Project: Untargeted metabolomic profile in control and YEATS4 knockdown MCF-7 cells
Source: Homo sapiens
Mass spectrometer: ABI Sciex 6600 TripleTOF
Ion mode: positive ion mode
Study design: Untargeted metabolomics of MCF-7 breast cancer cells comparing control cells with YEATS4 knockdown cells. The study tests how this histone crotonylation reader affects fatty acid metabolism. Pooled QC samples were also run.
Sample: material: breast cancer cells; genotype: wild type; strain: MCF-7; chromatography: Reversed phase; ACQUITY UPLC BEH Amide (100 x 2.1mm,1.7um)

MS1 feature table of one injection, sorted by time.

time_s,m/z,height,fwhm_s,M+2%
312,102.094,5.6e3,20,-
312,248.158,3.3e3,4,-
313,140.006,3.4e3,23,-
313,607.213,2.0e3,4,18
314,165.060,3.3e3,17,-
314,133.036,2.4e3,12,-
314,449.235,2.3e3,4,-
314,531.299,1.9e3,5,-
314,569.255,1.7e3,5,-
314,841.301,1.6e3,4,32
314,144.107,6.3e3,3,-
314,320.176,1.8e3,3,-
315,288.214,2.0e3,8,-
316,72.083,1.3e4,13,-
316,98.978,1.3e4,22,-
317,118.090,1.2e4,22,-
317,207.104,2.3e3,5,-
317,208.177,1.9e3,20,-
317,566.218,1.5e3,3,-
318,748.787,4.3e3,4,-
318,152.075,2.2e3,16,-
318,71.954,2.0e3,23,-
318,169.138,1.6e3,16,-
318,130.090,1.4e3,8,-
318,988.516,1.4e3,4,-
319,729.808,3.6e3,4,-
319,150.063,3.1e3,16,-
319,456.336,1.8e3,8,-
319,408.212,1.4e3,3,-
319,353.949,1.4e3,11,-
320,241.164,6.2e3,24,-
320,826.837,6.0e3,3,-
320,148.047,5.3e3,17,-
320,279.169,3.1e3,27,-
320,295.140,2.5e3,4,-
320,129.070,1.9e3,4,-
320,818.848,1.6e3,4,-
320,389.217,1.3e3,4,-
320,136.066,8.2e3,12,-
320,807.857,7.6e3,4,-
320,741.779,7.3e3,3,-
320,149.028,6.2e3,24,-
320,250.997,4.8e3,9,-
320,182.087,4.3e3,17,-
320,123.059,4.2e3,12,-
320,205.093,4.2e3,20,-
320,305.136,3.9e3,16,-
320,227.122,2.9e3,5,-
320,160.102,2.4e3,10,-
320,378.147,2.2e3,4,-
320,733.791,2.1e3,3,-
320,327.019,2.1e3,11,-
320,217.115,2.1e3,6,-
320,799.872,1.7e3,5,-
320,345.028,1.6e3,11,-
320,308.066,1.3e3,3,-
321,722.800,7.5e3,4,-
321,289.060,5.8e3,10,-
321,259.150,5.4e3,3,-
321,606.196,2.4e3,4,-
321,1066.375,2.0e3,3,-
321,714.812,2.0e3,3,-
321,703.822,1.5e3,4,-
321,936.495,1.3e3,4,-
321,281.124,1.3e3,3,-
322,502.127,8.1e3,3,11
322,184.079,8.1e3,10,-
322,386.128,7.1e3,3,-
322,587.217,6.8e3,3,-
322,245.159,6.0e3,4,-
322,256.080,5.3e3,3,-
322,92.019,5.1e3,3,-
322,185.945,3.8e3,3,-
322,234.142,3.3e3,3,-
322,1135.476,3.3e3,3,30
322,1028.419,3.1e3,3,-
322,558.096,2.7e3,3,-
322,438.193,2.7e3,3,-
322,375.113,2.6e3,8,-
322,579.228,2.4e3,3,-
322,161.098,2.2e3,3,-
322,446.154,2.0e3,4,-
322,144.070,1.8e3,3,-
322,151.140,1.7e3,3,-
322,626.279,1.7e3,3,-
322,598.209,1.4e3,4,-
322,112.025,1.4e3,3,-
322,225.072,1.3e3,3,-
323,68.052,1.1e4,3,-
323,175.125,7.2e3,4,-
323,156.082,4.1e3,6,-
323,481.188,2.2e3,3,-
323,213.131,1.8e3,8,-
323,1097.513,1.5e3,4,-
323,198.095,1.5e3,6,-
324,217.057,9.3e3,3,-
324,188.030,4.3e3,4,-
324,443.233,3.1e3,3,-
324,128.006,3.1e3,4,-
324,155.086,2.4e3,3,-
324,169.034,1.7e3,5,-
324,335.107,1.6e3,4,-
324,500.291,1.6e3,3,-
325,143.122,1.9e3,3,-
325,464.280,1.8e3,2,-
325,215.147,3.2e3,20,-
325,402.177,1.3e3,3,-
326,301.113,1.3e4,4,-
326,525.307,1.2e4,3,-
326,432.190,9.6e3,4,-
326,131.683,9.3e3,5,-
326,825.415,8.5e3,3,29
326,563.260,7.9e3,3,-
326,694.341,6.9e3,3,16
326,330.153,3.2e3,7,-
326,323.094,2.5e3,4,-
326,87.057,2.4e3,5,-
326,178.092,2.2e3,5,-
326,207.997,2.1e3,5,-
326,339.070,1.6e3,5,-
326,171.041,1.5e3,4,-
326,303.112,1.4e3,3,-
327,285.139,1.0e4,4,-
327,394.230,5.7e3,3,-
327,212.040,5.6e3,3,-
327,416.212,4.7e3,4,-
327,322.983,3.1e3,3,-
327,547.286,2.9e3,3,-
327,678.244,2.8e3,3,-
327,88.090,2.2e3,3,-
327,809.442,2.2e3,3,-
327,102.935,2.1e3,5,-
327,601.222,1.4e3,5,-
327,91.061,5.8e3,6,-
327,115.054,5.4e3,5,-
327,269.050,3.7e3,3,-
327,585.240,1.9e3,3,-
328,83.012,2.9e3,47,-
328,536.187,1.9e3,26,-
329,672.385,5.2e3,2,-
329,152.026,4.2e3,6,-
329,203.040,2.8e3,3,-
329,204.130,2.5e3,5,-
329,720.863,2.2e3,2,-
329,126.095,1.8e3,3,-
329,218.147,1.6e3,3,-
329,233.052,1.1e4,3,-
329,70.067,6.2e3,3,-
329,116.074,5.8e3,5,-
329,174.013,3.8e3,3,-
329,218.040,2.7e3,3,-
329,449.242,1.6e3,2,-
330,84.047,1.2e4,3,-
330,136.052,9.5e3,7,-
330,184.080,6.3e3,3,-
330,180.010,6.3e3,3,-
330,175.125,5.7e3,3,-
330,147.081,5.5e3,3,-
330,731.351,5.0e3,3,-
330,158.122,4.0e3,5,-
330,742.847,3.6e3,3,-
330,156.081,3.2e3,3,-
330,176.046,2.9e3,4,-
330,110.074,2.8e3,3,-
330,753.339,2.6e3,3,-
330,314.097,2.3e3,3,-
330,399.159,1.5e3,3,-
331,210.092,5.8e3,2,-
331,447.130,4.7e3,2,-
331,230.195,4.0e3,4,-
331,710.170,2.5e3,2,-
331,291.986,1.2e4,3,-
331,141.990,1.0e4,3,-
331,223.996,5.1e3,3,-
331,297.051,1.9e3,3,-
332,274.921,1.3e4,3,-
332,373.993,7.9e3,3,-
332,357.075,7.1e3,3,-
332,456.000,5.2e3,5,-
332,361.992,3.6e3,7,-
332,279.986,3.6e3,8,-
333,321.999,1.0e4,7,-
333,410.054,9.6e3,6,-
333,200.076,9.4e3,2,-
333,256.023,7.9e3,7,-
333,404.005,6.7e3,7,-
333,84.965,3.9e3,11,-
333,216.030,3.5e3,7,-
333,443.998,2.5e3,7,-
334,492.062,1.3e4,6,-
334,266.107,1.1e4,4,-
334,486.010,7.9e3,7,-
334,430.121,7.3e3,4,-
334,627.921,5.6e3,5,-
334,452.102,3.7e3,4,-
334,575.432,3.6e3,6,-
334,348.114,2.7e3,4,-
334,493.428,2.6e3,6,-
335,544.055,1.3e4,5,-
335,462.050,1.3e4,5,-
